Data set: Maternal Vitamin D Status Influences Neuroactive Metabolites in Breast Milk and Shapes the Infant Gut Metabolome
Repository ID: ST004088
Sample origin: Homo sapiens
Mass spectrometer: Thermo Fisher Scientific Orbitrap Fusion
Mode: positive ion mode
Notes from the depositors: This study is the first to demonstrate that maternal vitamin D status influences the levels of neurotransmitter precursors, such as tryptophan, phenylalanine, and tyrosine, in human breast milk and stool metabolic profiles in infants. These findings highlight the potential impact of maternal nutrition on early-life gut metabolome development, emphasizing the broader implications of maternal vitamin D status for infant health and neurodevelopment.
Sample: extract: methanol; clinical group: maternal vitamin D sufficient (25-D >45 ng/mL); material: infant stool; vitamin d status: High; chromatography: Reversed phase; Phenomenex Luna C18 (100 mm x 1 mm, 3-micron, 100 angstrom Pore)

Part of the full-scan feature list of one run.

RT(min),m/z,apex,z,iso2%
0.13,371.300,6.7e4,-,-
0.16,371.331,5.3e4,-,-
0.24,371.329,7.5e4,-,-
0.25,371.300,5.2e4,-,-
0.47,129.055,1.2e5,-,-
0.48,371.340,2.3e4,-,-
0.49,371.303,4.1e4,-,-
0.51,371.301,6.8e4,1,-
0.59,371.301,5.2e4,-,-
0.67,371.329,6.8e4,-,-
0.68,371.301,6.2e4,-,-
0.71,371.332,5.9e4,-,-
0.92,129.055,1.3e5,-,-
0.92,371.329,6.4e4,-,-
1.00,371.329,6.7e4,-,-
1.07,371.301,6.3e4,1,-
1.09,161.970,4.9e4,-,-
1.10,141.983,3.3e4,-,-
1.10,118.967,2.7e4,-,-
1.10,140.996,2.4e4,-,-
1.11,186.981,5.4e4,-,-
1.11,143.959,2.9e4,-,-
1.30,371.337,2.2e4,-,-
1.32,371.301,4.5e4,-,-
1.32,195.025,4.4e4,-,-
1.34,101.025,1.3e5,-,-
1.34,255.939,6.8e4,-,-
1.34,251.160,2.8e4,-,-
1.35,146.030,1.7e5,1,-
1.35,205.598,2.4e4,-,-
1.35,139.018,2.3e4,-,-
1.36,238.173,6.8e4,2,-
1.36,169.046,4.3e4,-,-
1.36,272.942,3.5e4,-,-
1.36,161.030,3.3e4,-,-
1.37,141.051,1.2e5,-,-
1.37,322.186,5.7e4,-,-
1.37,423.954,2.5e4,-,-
1.38,118.035,1.2e5,1,21
1.38,174.025,7.3e4,1,-
1.38,107.001,6.9e4,-,-
1.38,171.992,6.1e4,-,-
1.38,103.123,5.5e4,-,-
1.38,157.015,5.4e4,-,-
1.38,120.981,4.3e4,-,-
1.38,210.061,2.6e4,-,-
1.38,130.965,2.3e4,-,-
1.39,172.009,3.0e4,-,-
1.40,202.971,4.2e4,-,-
1.40,337.969,3.7e4,1,36
1.41,102.970,1.6e5,-,-
1.41,200.973,1.4e5,-,-
1.41,224.990,9.1e4,-,-
1.41,439.290,6.7e4,1,17
1.41,371.329,6.3e4,-,-
1.41,130.023,4.3e4,-,-
1.41,114.988,3.9e4,-,-
1.41,149.953,3.3e4,-,-
1.41,353.947,3.1e4,-,-
1.41,148.027,2.8e4,-,-
1.41,253.526,2.5e4,-,-
1.42,216.951,1.5e5,1,15
1.42,220.981,7.2e4,-,-
1.42,257.977,5.6e4,-,-
1.42,286.958,4.0e4,-,-
1.42,221.150,2.8e4,-,-
1.43,146.165,1.2e5,-,-
1.43,371.329,5.4e4,-,-
1.43,148.976,5.0e4,-,-
1.43,201.974,3.7e4,-,-
1.43,115.012,3.2e4,-,-
1.43,309.974,2.9e4,-,-
1.43,311.038,2.4e4,-,-
1.44,196.536,4.0e4,2,-
1.44,255.944,2.3e4,-,-
1.45,124.041,1.0e5,-,-
1.45,312.034,3.1e4,-,-
1.45,148.116,1.6e5,1,-
1.45,133.097,1.4e5,-,-
1.45,310.037,1.0e5,-,-
1.45,245.197,4.3e4,-,-
1.45,234.961,2.4e4,-,-
1.45,156.072,2.3e4,-,-
1.46,301.073,5.4e4,1,29
1.46,342.139,3.5e4,-,-
1.46,156.073,2.9e4,-,-
1.46,204.134,2.6e4,-,-
1.48,231.065,5.4e4,-,-
1.48,404.922,2.3e4,-,-
1.48,291.976,2.2e4,-,-
1.49,129.102,6.9e4,-,-
1.49,250.950,6.3e4,1,32
1.49,268.960,5.5e4,-,-
1.49,428.001,3.2e4,-,-
1.49,470.887,2.6e4,-,-
1.49,216.088,2.6e4,-,-
1.50,240.029,6.2e4,-,-
1.50,351.050,3.6e4,-,-
1.50,201.072,3.4e4,-,-
1.50,419.037,3.0e4,1,-
1.50,392.178,2.4e4,-,-
1.51,246.033,1.2e5,1,15
1.51,318.937,9.9e4,1,24
1.51,266.927,4.6e4,-,-
1.51,334.915,3.0e4,-,-
1.51,386.925,6.6e4,1,25
1.51,157.074,5.4e4,-,-
1.51,288.922,5.3e4,-,-
1.51,454.912,4.5e4,-,-
1.51,274.942,4.3e4,-,-
1.51,324.151,4.0e4,-,-
1.51,522.899,3.7e4,-,-
1.51,360.014,3.2e4,-,-
1.51,304.896,3.2e4,-,-
1.51,346.133,3.2e4,-,-
1.51,397.982,3.0e4,-,-
1.51,290.916,2.8e4,-,-
1.51,253.047,2.6e4,-,-
1.52,131.090,8.1e4,-,-
1.52,373.044,6.8e4,-,-
1.52,544.893,3.9e4,-,-
1.52,173.078,2.7e4,-,-
1.52,220.931,2.3e4,-,-
1.53,237.070,1.1e5,1,18
1.53,175.144,6.2e4,-,-
1.54,207.051,1.3e5,-,-
1.54,288.918,1.2e5,-,-
1.54,424.893,8.3e4,1,22
1.54,314.021,7.9e4,-,-
1.54,382.008,7.4e4,-,-
1.54,514.875,6.9e4,-,-
1.54,356.906,6.6e4,-,-
1.54,476.906,6.0e4,-,-
1.54,177.061,5.7e4,-,-
1.54,441.031,5.2e4,-,-
1.54,492.880,4.7e4,-,-
1.54,413.266,4.3e4,-,-
1.54,509.019,3.9e4,-,-
1.54,275.038,3.9e4,-,-
1.54,155.079,3.8e4,-,-
1.54,217.105,3.5e4,-,-
1.54,508.855,3.0e4,-,-
1.54,585.970,3.0e4,-,-
1.54,218.042,2.8e4,-,-
1.54,152.947,2.7e4,-,-
1.54,599.000,2.7e4,-,-
1.54,195.099,2.7e4,-,-
1.54,414.121,2.6e4,-,-
1.54,304.892,2.6e4,-,-
1.54,524.993,2.5e4,-,-
1.54,223.054,2.5e4,-,-
1.54,389.018,2.4e4,-,-
1.54,533.957,2.4e4,-,-
1.54,449.360,2.3e4,-,-
1.54,634.875,2.2e4,-,-
1.54,218.150,2.2e4,-,-
1.55,258.899,1.4e5,-,-
1.55,175.119,1.3e5,-,-
1.55,446.887,1.1e5,-,-
1.55,340.932,1.1e5,1,-
1.55,362.926,1.0e5,-,-
1.55,408.919,1.0e5,-,-
1.55,343.025,9.2e4,-,-
1.55,305.057,9.1e4,-,-
1.55,462.861,6.8e4,-,-
1.55,189.160,6.7e4,-,-
1.55,174.938,6.5e4,-,-
1.55,394.874,6.4e4,-,-
1.55,194.033,6.3e4,-,-
1.55,395.039,6.2e4,-,-
1.55,220.935,5.8e4,-,-
1.55,122.925,5.8e4,-,-
1.55,582.862,5.4e4,-,-
1.55,368.128,5.3e4,-,-
1.55,185.115,5.2e4,-,-
1.55,463.026,5.2e4,-,-
1.55,419.976,5.0e4,-,-
1.55,471.990,4.8e4,-,-
1.55,498.901,4.6e4,-,-
1.55,284.002,4.6e4,-,-
1.55,531.013,4.5e4,-,-
1.55,560.868,4.3e4,-,-
1.55,517.983,4.1e4,-,-
1.55,566.888,4.0e4,-,-
1.55,326.887,3.9e4,-,-
1.55,530.848,3.8e4,-,-
1.55,487.964,3.7e4,-,-
1.55,628.855,3.4e4,-,-
1.55,377.092,3.1e4,-,-
1.55,440.867,3.1e4,-,-
1.55,612.880,3.0e4,-,-
1.55,359.164,2.7e4,-,-
1.55,623.938,2.6e4,-,-
1.55,262.011,2.5e4,-,-
1.55,427.151,2.2e4,-,-
1.55,577.006,2.2e4,-,-
1.56,327.051,1.4e5,1,-
1.56,336.015,1.4e5,1,-
1.56,378.900,1.2e5,-,-
1.56,351.989,1.0e5,-,-
1.56,404.003,6.8e4,-,-
1.56,294.939,5.3e4,-,-
1.56,449.995,4.7e4,-,-
1.56,389.345,4.1e4,-,-
1.56,546.987,3.4e4,-,-
1.56,274.873,3.2e4,-,-
1.56,367.963,2.9e4,-,-
1.56,358.999,2.9e4,-,-
1.56,346.146,2.6e4,-,-
1.56,313.036,2.4e4,-,-
1.56,231.988,2.3e4,-,-
1.56,482.108,2.3e4,-,-
1.57,158.964,1.6e5,-,-
1.57,259.064,9.1e4,-,-
1.57,266.160,8.1e4,1,-
1.57,411.013,3.8e4,-,-
1.57,479.000,3.5e4,-,-
1.57,122.586,3.2e4,-,-
1.57,598.836,2.9e4,-,-
1.57,205.155,2.4e4,-,-
1.58,268.028,1.0e5,-,-
1.58,430.913,9.0e4,-,-
1.58,310.913,7.4e4,-,-
1.58,539.977,4.6e4,-,-
1.58,555.951,4.6e4,-,-
1.58,156.073,4.4e4,-,-
1.58,436.115,4.3e4,-,-
1.58,504.102,2.9e4,-,-
1.58,229.079,2.8e4,-,-
1.58,478.835,2.6e4,-,-
1.58,607.964,2.3e4,-,-
1.58,185.069,2.2e4,-,-
1.58,202.069,1.2e5,-,-
1.58,308.631,4.6e4,-,-
1.58,124.041,3.3e4,-,-
1.58,156.082,2.4e4,-,-
1.60,132.113,1.1e5,-,-
1.60,137.071,7.1e4,-,-
1.60,148.034,3.8e4,-,-
1.60,192.080,2.9e4,-,-
1.60,266.147,2.5e4,-,-
1.60,314.111,2.8e4,-,-
1.61,221.051,7.1e4,-,-
1.61,289.038,3.3e4,-,-
1.61,150.112,3.1e4,-,-
1.61,163.116,2.7e4,-,-
1.62,115.087,1.0e5,-,-
1.62,205.056,7.0e4,-,-
1.62,474.378,5.6e4,-,-
1.62,255.978,3.7e4,-,-
1.62,207.098,3.3e4,-,-
1.62,254.133,3.3e4,-,-
1.62,237.025,2.7e4,-,-
1.62,271.952,2.6e4,-,-
1.62,273.175,2.2e4,-,-
1.63,120.003,2.8e4,-,-
1.63,221.030,2.7e4,-,-
1.64,162.076,8.4e4,-,-
1.64,156.080,3.7e4,-,-
1.64,134.019,3.1e4,-,-
1.64,113.587,2.7e4,-,-
1.64,138.581,2.4e4,-,-
1.65,199.069,1.4e5,-,-
1.65,288.119,9.9e4,-,-
1.65,129.055,9.3e4,-,-
1.65,298.137,4.6e4,-,-
1.65,150.014,3.3e4,-,-
1.65,144.014,2.9e4,-,-
1.65,170.092,2.6e4,-,-
1.65,246.181,2.4e4,-,-
1.65,203.150,5.0e4,-,-
1.65,214.006,4.0e4,-,-
1.65,169.074,2.2e4,-,-
1.66,136.590,3.4e4,-,-
1.66,143.082,2.6e4,-,-
1.67,245.062,3.0e4,-,-
1.67,164.029,3.0e4,-,-
1.67,325.099,2.5e4,-,-
1.68,192.024,1.4e5,-,-
1.68,131.107,2.9e4,-,-
1.68,284.064,2.3e4,-,-
1.68,207.998,4.4e4,-,-
1.68,157.097,3.7e4,-,-
1.68,169.058,3.3e4,-,-
1.68,371.297,3.1e4,-,-
1.68,333.177,2.9e4,-,-
1.68,352.109,2.6e4,-,-
1.68,268.090,2.4e4,-,-
1.69,198.085,1.3e5,-,-
1.69,132.115,1.3e5,-,-
1.69,258.145,6.5e4,1,-
1.69,235.129,4.7e4,-,-
1.69,361.059,3.2e4,-,-
1.69,199.048,3.1e4,-,-
1.69,494.209,3.1e4,-,-
1.69,209.618,2.4e4,-,-
1.69,162.089,2.3e4,-,-
1.70,272.172,1.7e5,-,-
1.70,101.060,1.4e5,-,-
1.70,216.035,1.3e5,1,14
1.70,191.103,9.1e4,-,-
1.70,501.426,7.4e4,-,-
1.70,152.032,6.6e4,-,-
1.70,285.119,6.4e4,-,-
1.70,339.077,5.4e4,-,-
1.70,371.300,5.4e4,-,-
1.70,317.095,5.3e4,-,-
1.70,186.016,5.0e4,-,-
1.70,100.076,4.4e4,-,-
1.70,446.347,3.9e4,-,-
1.70,214.059,3.7e4,-,-
1.70,261.228,3.0e4,-,-
1.70,143.063,2.9e4,-,-
1.70,201.160,2.9e4,-,-
1.70,330.127,2.6e4,-,-
1.71,240.134,3.6e4,-,-
1.71,120.061,2.8e4,-,-
1.71,148.004,2.4e4,-,-
1.71,294.166,2.3e4,-,-
1.72,333.060,2.3e4,-,-
1.73,241.031,1.1e5,-,-
1.73,324.140,2.3e4,-,-
1.74,131.121,1.4e5,-,-
1.74,114.094,5.0e4,-,-
1.74,247.985,3.6e4,-,-
1.74,132.124,3.5e4,-,-
1.74,148.037,2.8e4,-,-
1.74,188.128,2.5e4,-,-
1.75,336.140,5.1e4,-,-
1.75,464.135,5.0e4,-,-
1.75,131.125,3.0e4,-,-
1.76,317.083,1.4e5,-,-
1.76,180.087,1.2e5,-,-
1.76,350.093,7.9e4,-,-
1.76,219.098,7.4e4,-,-
1.76,350.106,6.4e4,-,-
1.76,158.081,4.7e4,-,-
1.76,148.051,4.5e4,-,-
1.76,490.373,4.3e4,-,-
1.76,552.214,4.1e4,-,-
1.76,184.072,3.8e4,-,-
1.76,308.145,3.4e4,-,-
1.76,122.537,3.3e4,-,-
1.76,131.123,3.3e4,-,-
1.76,265.023,3.3e4,-,-
1.76,565.246,2.9e4,-,-
1.76,502.429,2.6e4,-,-
1.77,249.045,1.3e5,1,19
1.77,309.129,8.9e4,-,-
1.77,128.019,7.8e4,-,-
1.77,219.027,6.9e4,-,-
1.77,293.171,5.3e4,-,-
1.77,111.055,5.3e4,-,-
1.77,383.103,4.3e4,-,-
1.77,323.145,4.1e4,-,-
1.77,567.180,3.7e4,-,-
1.77,131.081,3.4e4,-,-
1.77,232.166,3.4e4,-,-
1.77,496.085,3.0e4,-,-
1.77,323.156,2.8e4,-,-
1.77,177.100,2.6e4,-,-
1.77,183.050,2.5e4,-,-
1.77,513.123,2.2e4,-,-
1.78,171.076,1.2e5,-,-
1.78,349.033,9.4e4,-,-
1.78,126.022,8.5e4,-,-
1.78,497.146,7.2e4,-,-
1.78,256.103,6.1e4,-,-
1.78,113.071,5.8e4,-,-
1.78,442.166,5.2e4,-,-
1.78,420.128,4.7e4,-,-
1.78,611.188,4.5e4,-,-
1.78,298.630,4.0e4,-,-
1.78,131.047,3.8e4,-,-
1.78,551.230,3.5e4,-,-
1.78,114.055,3.3e4,-,-
1.78,530.156,3.3e4,-,-
1.78,147.555,3.1e4,-,-
1.78,148.568,3.0e4,-,-
1.79,263.160,1.2e5,1,-
1.79,131.034,1.0e5,-,-
1.79,129.066,8.2e4,-,-
1.79,150.067,4.7e4,-,-
1.79,300.129,4.7e4,-,-
1.79,320.145,4.6e4,-,-
1.79,383.116,4.5e4,-,-
1.79,160.133,4.0e4,-,-
1.79,277.139,3.5e4,-,-
1.79,529.095,3.3e4,-,-
1.79,508.224,2.7e4,-,-
1.80,270.118,1.2e5,-,-
1.80,136.087,5.1e4,-,-
1.80,370.146,3.6e4,-,-
1.80,155.095,2.9e4,-,-
1.80,367.147,2.8e4,-,-
1.80,286.113,2.4e4,-,-
1.80,290.076,2.4e4,-,-
1.81,123.055,8.3e4,-,-
1.81,132.066,6.3e4,-,-
1.81,482.197,5.4e4,-,-
